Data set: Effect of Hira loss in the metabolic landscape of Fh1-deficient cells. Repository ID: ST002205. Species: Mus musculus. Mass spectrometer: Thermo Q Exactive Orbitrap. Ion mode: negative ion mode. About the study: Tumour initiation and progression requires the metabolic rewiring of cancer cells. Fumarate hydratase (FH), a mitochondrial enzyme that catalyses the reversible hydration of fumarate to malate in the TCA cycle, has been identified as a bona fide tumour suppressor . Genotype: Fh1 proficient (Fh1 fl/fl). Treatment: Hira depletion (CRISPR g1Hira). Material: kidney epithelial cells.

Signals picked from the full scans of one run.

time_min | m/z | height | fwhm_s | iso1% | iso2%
16.75 | 580.314 | 6.5e5 | 10 | - | -
16.75 | 180.927 | 5.3e5 | 17 | - | -
16.75 | 408.885 | 4.7e5 | 8 | - | -
16.75 | 833.746 | 4.2e5 | 7 | - | -
16.75 | 73.978 | 4.2e5 | 7 | - | -
16.75 | 719.096 | 4.2e5 | 8 | - | -
16.75 | 710.274 | 4.1e5 | 6 | - | -
16.75 | 732.428 | 3.8e5 | 6 | - | -
16.75 | 800.771 | 3.5e5 | 7 | - | -
16.75 | 743.260 | 2.9e5 | 9 | - | -
16.75 | 268.918 | 2.1e5 | 14 | - | -
16.75 | 480.855 | 1.9e5 | 15 | - | -
16.75 | 684.110 | 1.8e5 | 8 | - | -
16.75 | 718.270 | 1.3e5 | 8 | - | -
16.77 | 838.058 | 8.0e5 | 6 | - | -
16.77 | 73.727 | 7.5e5 | 16 | - | -
16.77 | 237.933 | 7.3e5 | 16 | - | -
16.77 | 91.639 | 6.8e5 | 8 | - | -
16.77 | 792.244 | 6.5e5 | 8 | 80 | -
16.77 | 845.225 | 5.9e5 | 8 | - | -
16.77 | 878.211 | 5.9e5 | 6 | - | -
16.77 | 648.118 | 5.4e5 | 5 | - | -
16.77 | 704.108 | 5.2e5 | 5 | - | -
16.77 | 860.048 | 4.7e5 | 9 | - | -
16.77 | 873.379 | 4.4e5 | 9 | - | -
16.77 | 383.890 | 4.4e5 | 15 | - | -
16.77 | 70.313 | 4.4e5 | 6 | - | -
16.77 | 315.403 | 4.0e5 | 7 | 39 | -
16.77 | 767.752 | 3.8e5 | 6 | - | -
16.77 | 420.865 | 3.8e5 | 8 | - | -
16.77 | 646.791 | 3.7e5 | 10 | - | -
16.77 | 789.739 | 3.7e5 | 7 | - | -
16.77 | 110.217 | 3.6e5 | 14 | - | -
16.77 | 153.202 | 3.5e5 | 9 | - | -
16.77 | 376.888 | 3.4e5 | 6 | - | -
16.77 | 76.200 | 3.4e5 | 6 | - | -
16.77 | 86.973 | 3.4e5 | 11 | - | -
16.77 | 602.309 | 3.2e5 | 13 | - | -
16.77 | 211.953 | 2.9e5 | 14 | - | -
16.77 | 449.846 | 2.2e5 | 18 | - | -
16.77 | 128.981 | 1.9e5 | 13 | - | -
16.77 | 126.710 | 1.8e5 | 14 | - | -
16.77 | 337.911 | 1.8e5 | 15 | - | -
16.77 | 595.820 | 1.6e5 | 9 | - | -
16.77 | 392.856 | 1.6e5 | 14 | - | -
16.77 | 358.909 | 1.6e5 | 14 | - | -
16.78 | 100.219 | 1.1e6 | 14 | - | -
16.78 | 84.991 | 1.1e6 | 18 | - | -
16.78 | 739.261 | 9.2e5 | 8 | 72 | -
16.78 | 621.817 | 9.1e5 | 13 | - | -
16.78 | 482.872 | 8.9e5 | 11 | - | -
16.78 | 83.726 | 8.7e5 | 15 | - | -
16.78 | 182.989 | 8.5e5 | 15 | - | -
16.78 | 732.093 | 8.4e5 | 8 | - | -
16.78 | 462.870 | 7.9e5 | 8 | - | -
16.78 | 505.850 | 7.8e5 | 13 | - | -
16.78 | 754.083 | 7.4e5 | 11 | - | -
16.78 | 495.843 | 7.2e5 | 7 | - | -
16.78 | 663.808 | 6.0e5 | 7 | - | -
16.78 | 250.940 | 5.8e5 | 11 | - | -
16.78 | 571.822 | 5.7e5 | 8 | - | -
16.78 | 168.962 | 5.6e5 | 18 | - | -
16.78 | 780.761 | 5.3e5 | 8 | - | -
16.78 | 99.006 | 5.1e5 | 11 | - | -
16.78 | 100.002 | 5.0e5 | 15 | - | -
16.78 | 690.276 | 4.4e5 | 5 | - | -
16.78 | 522.865 | 4.4e5 | 11 | - | -
16.78 | 769.772 | 4.4e5 | 11 | - | -
16.78 | 454.353 | 4.2e5 | 11 | - | -
16.78 | 199.956 | 3.9e5 | 16 | - | -
16.78 | 508.852 | 3.9e5 | 10 | - | -
16.78 | 588.837 | 3.8e5 | 8 | - | -
16.78 | 689.451 | 3.3e5 | 8 | - | -
16.78 | 822.756 | 3.2e5 | 5 | - | -
16.78 | 388.889 | 1.6e5 | 9 | - | -
16.78 | 705.798 | 1.5e5 | 7 | - | -
16.78 | 269.959 | 1.0e5 | 8 | - | -
16.78 | 106.986 | 9.7e4 | 10 | - | -
16.80 | 271.938 | 9.4e5 | 13 | - | -
16.80 | 82.974 | 8.2e5 | 11 | - | -
16.80 | 164.978 | 7.8e5 | 20 | - | -
16.80 | 825.229 | 6.8e5 | 9 | - | -
16.80 | 548.830 | 6.8e5 | 13 | - | -
16.80 | 574.821 | 5.6e5 | 13 | - | -
16.80 | 555.827 | 5.3e5 | 13 | - | -
16.80 | 125.981 | 5.0e5 | 15 | - | -
16.80 | 183.984 | 4.5e5 | 14 | - | -
16.80 | 205.966 | 4.5e5 | 8 | - | -
16.80 | 698.272 | 4.3e5 | 5 | - | -
16.80 | 257.923 | 4.0e5 | 9 | - | -
16.80 | 323.906 | 3.9e5 | 11 | - | -
16.80 | 363.887 | 3.7e5 | 10 | - | -
16.80 | 180.971 | 3.4e5 | 5 | - | -
16.80 | 91.972 | 3.2e5 | 11 | - | -
16.80 | 196.956 | 3.0e5 | 8 | - | -
16.80 | 311.931 | 1.5e5 | 6 | - | -
16.82 | 547.830 | 9.6e5 | 13 | - | -
16.82 | 489.855 | 7.0e5 | 14 | - | -
16.82 | 396.862 | 4.7e5 | 13 | - | -
16.82 | 78.230 | 1.8e5 | 13 | - | -
16.82 | 486.856 | 1.7e5 | 11 | - | -
16.82 | 163.995 | 1.5e5 | 8 | - | -
16.82 | 185.976 | 1.4e5 | 16 | - | -
16.82 | 142.983 | 1.4e5 | 7 | - | -
16.82 | 163.015 | 1.4e5 | 18 | - | -
16.84 | 100.988 | 8.4e5 | 11 | - | -
16.84 | 799.728 | 8.3e5 | 7 | 19 | -
16.84 | 100.983 | 7.4e5 | 16 | - | -
16.84 | 124.972 | 5.6e5 | 15 | - | -
16.84 | 715.759 | 3.9e5 | 7 | - | -
16.84 | 230.948 | 3.0e5 | 18 | - | -
16.84 | 228.951 | 2.6e5 | 14 | - | -
16.86 | 409.358 | 1.0e6 | 7 | - | -
16.86 | 832.714 | 9.3e5 | 5 | - | -
16.86 | 662.776 | 9.1e5 | 5 | - | -
16.86 | 609.794 | 6.9e5 | 6 | - | -
16.86 | 787.718 | 5.9e5 | 5 | - | -
16.86 | 852.712 | 4.7e5 | 6 | - | -
16.86 | 82.975 | 4.4e5 | 14 | - | -
16.86 | 184.964 | 3.2e5 | 9 | - | -
16.86 | 659.773 | 2.6e5 | 5 | - | -
16.88 | 648.768 | 9.0e5 | 6 | - | -
16.88 | 701.749 | 8.9e5 | 6 | - | -
16.88 | 356.375 | 8.5e5 | 7 | 72 | -
16.88 | 376.372 | 6.2e5 | 6 | - | -
16.88 | 606.790 | 6.1e5 | 8 | - | -
16.88 | 774.728 | 5.2e5 | 7 | - | -
16.88 | 397.865 | 4.7e5 | 7 | - | -
16.88 | 378.866 | 4.4e5 | 10 | - | -
16.88 | 188.931 | 3.8e5 | 7 | - | -
16.88 | 484.832 | 3.2e5 | 9 | - | -
16.88 | 465.836 | 3.2e5 | 7 | - | -
16.88 | 85.986 | 2.6e5 | 17 | - | -
16.88 | 736.736 | 2.4e5 | 6 | - | -
16.90 | 469.825 | 1.0e6 | 7 | - | -
16.90 | 595.785 | 9.1e5 | 6 | 25 | -
16.90 | 302.891 | 7.7e5 | 8 | - | -
16.90 | 415.859 | 7.7e5 | 8 | - | -
16.90 | 417.345 | 4.7e5 | 7 | - | -
16.90 | 670.763 | 4.0e5 | 7 | - | -
16.90 | 629.274 | 3.3e5 | 6 | - | -
16.90 | 432.874 | 3.3e5 | 6 | - | -
16.90 | 762.720 | 2.8e5 | 5 | - | -
16.90 | 678.750 | 2.7e5 | 7 | - | -
16.90 | 505.830 | 2.6e5 | 8 | - | -
16.90 | 418.859 | 2.6e5 | 9 | - | -
16.90 | 521.823 | 1.2e5 | 6 | - | -
16.90 | 448.848 | 1.0e5 | 8 | - | -
16.92 | 684.738 | 1.0e6 | 7 | - | -
16.92 | 636.759 | 9.9e5 | 7 | - | -
16.92 | 372.879 | 8.3e5 | 10 | - | -
16.92 | 656.755 | 6.8e5 | 6 | - | -
16.92 | 359.872 | 6.1e5 | 10 | - | -
16.92 | 603.772 | 6.0e5 | 7 | 47 | -
16.92 | 697.728 | 6.0e5 | 5 | - | -
16.92 | 583.777 | 5.9e5 | 8 | - | -
16.92 | 481.831 | 5.2e5 | 9 | - | -
16.92 | 617.780 | 5.1e5 | 3 | - | -
16.92 | 742.723 | 4.9e5 | 5 | - | -
16.92 | 162.968 | 4.8e5 | 11 | - | -
16.92 | 709.736 | 4.6e5 | 6 | - | -
16.92 | 405.853 | 4.3e5 | 6 | - | -
16.92 | 326.910 | 3.3e5 | 5 | - | -
16.92 | 858.673 | 2.9e5 | 5 | - | -
16.92 | 384.359 | 2.6e5 | 6 | - | -
16.92 | 104.212 | 2.3e5 | 8 | - | -
16.94 | 766.685 | 1.1e6 | 7 | - | -
16.94 | 872.649 | 9.9e5 | 7 | - | -
16.94 | 284.899 | 9.0e5 | 10 | - | -
16.94 | 293.899 | 9.0e5 | 11 | - | -
16.94 | 477.812 | 8.8e5 | 6 | - | -
16.94 | 272.902 | 7.4e5 | 10 | - | -
16.94 | 888.622 | 6.3e5 | 6 | - | -
16.94 | 312.895 | 5.6e5 | 9 | - | -
16.94 | 591.764 | 5.4e5 | 5 | 45 | -
16.94 | 689.741 | 5.3e5 | 6 | - | -
16.94 | 705.715 | 4.7e5 | 6 | - | -
16.94 | 622.764 | 4.5e5 | 7 | - | -
16.94 | 652.733 | 4.4e5 | 6 | - | -
16.94 | 686.737 | 4.2e5 | 5 | - | -
16.94 | 431.833 | 4.0e5 | 8 | - | -
16.94 | 392.882 | 3.5e5 | 8 | - | -
16.94 | 286.917 | 3.4e5 | 10 | - | -
16.94 | 599.750 | 3.4e5 | 5 | - | -
16.94 | 672.729 | 3.2e5 | 6 | - | -
16.94 | 874.647 | 3.2e5 | 5 | - | -
16.94 | 664.742 | 3.1e5 | 7 | - | -
16.94 | 768.683 | 2.9e5 | 6 | - | -
16.94 | 790.702 | 2.7e5 | 8 | - | -
16.94 | 502.825 | 2.5e5 | 6 | - | -
16.94 | 262.917 | 2.3e5 | 8 | - | -
16.94 | 795.705 | 2.3e5 | 6 | - | -
16.94 | 612.759 | 2.3e5 | 5 | - | -
16.94 | 394.840 | 2.1e5 | 9 | - | -
16.94 | 806.676 | 2.0e5 | 7 | - | -
16.94 | 87.719 | 1.9e5 | 7 | - | -
16.94 | 500.806 | 1.6e5 | 7 | - | -
16.96 | 391.843 | 8.8e5 | 9 | 38 | -
16.96 | 344.863 | 7.6e5 | 9 | - | -
16.96 | 203.930 | 6.3e5 | 10 | - | -
